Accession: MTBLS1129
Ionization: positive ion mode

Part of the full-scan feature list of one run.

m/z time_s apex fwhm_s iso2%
737.701 197 4.6e3 3 -
718.157 198 8.3e3 3 -
677.329 198 7.9e3 3 -
671.371 198 6.1e3 3 -
717.903 198 5.6e3 2 -
668.297 198 1.2e4 3 -
718.403 198 8.2e3 3 -
425.627 198 5.5e3 3 -
812.300 198 5.4e3 3 -
315.079 198 5.3e3 3 -
353.625 198 4.4e3 2 -
649.824 198 3.8e3 4 -
661.973 198 3.7e3 2 -
406.652 198 2.0e4 3 -
649.327 198 1.6e4 2 -
774.349 198 1.0e4 3 -
503.909 198 7.1e3 3 -
643.260 198 4.9e3 3 -
796.331 198 4.7e3 2 -
973.481 198 4.7e3 3 -
491.303 198 3.8e3 2 -
692.003 199 9.5e3 3 -
755.356 199 4.6e3 2 -
378.184 199 4.0e3 2 -
528.536 199 4.0e3 2 -
528.281 199 3.7e3 2 -
425.206 199 4.4e3 3 -
619.863 199 4.1e3 3 -
452.957 199 1.0e4 3 -
452.704 199 9.5e3 3 -
603.270 199 9.4e3 3 -
811.452 199 7.7e3 2 -
557.322 199 6.5e3 3 -
548.272 199 5.1e3 3 -
575.987 199 5.0e3 2 -
556.981 199 4.5e3 2 -
369.144 199 4.0e3 3 -
487.310 199 3.8e3 3 -
608.973 200 1.1e4 3 -
735.437 200 8.0e3 2 -
185.115 200 7.1e3 3 -
777.413 200 5.4e3 4 -
636.316 200 4.2e3 3 -
713.458 200 1.4e4 2 -
939.738 200 8.1e3 5 -
651.133 200 7.9e3 5 -
912.953 200 6.0e3 2 -
591.642 200 5.0e3 2 -
648.339 200 3.9e3 4 -
756.186 200 3.8e3 2 -
907.031 200 3.8e3 2 -
987.477 200 3.7e3 1 -
705.143 200 2.0e4 4 -
705.310 200 1.8e4 4 -
846.270 200 1.1e4 5 -
472.276 200 9.7e3 3 -
769.523 200 8.7e3 3 -
627.311 200 6.6e3 3 -
431.186 200 5.4e3 2 -
823.417 200 5.1e3 3 -
645.335 200 4.7e3 3 -
659.819 200 4.3e3 3 -
199.188 200 4.0e3 28 -
665.022 200 3.9e3 2 -
846.068 201 1.6e4 5 -
858.405 201 1.3e4 3 -
939.959 201 9.5e3 5 -
715.348 201 9.0e3 3 -
705.480 201 7.7e3 5 -
528.254 201 5.1e3 2 -
762.379 201 4.9e3 1 -
712.014 201 4.5e3 5 -
479.578 201 4.2e3 3 -
528.056 201 4.2e3 3 -
491.255 201 4.1e3 3 -
580.313 201 3.7e3 3 -
895.421 201 1.8e4 3 -
846.169 201 1.4e4 5 -
858.612 201 1.2e4 3 -
715.509 201 1.1e4 3 -
858.814 201 9.6e3 3 -
650.976 201 9.2e3 4 -
896.223 201 8.2e3 3 -
715.849 201 6.4e3 2 -
903.416 201 5.2e3 3 -
491.247 201 4.4e3 2 -
830.674 201 4.1e3 5 -
715.175 201 4.0e3 3 -
586.353 201 3.8e3 3 -
675.351 201 3.7e3 2 -
746.356 201 1.6e4 2 -
896.024 201 1.4e4 3 -
746.856 201 1.3e4 3 -
939.849 201 1.1e4 5 -
895.218 201 7.3e3 2 -
239.969 201 6.8e3 1 -
903.212 201 5.8e3 3 -
903.010 201 5.2e3 2 -
859.011 201 5.0e3 3 -
748.392 201 5.0e3 3 -
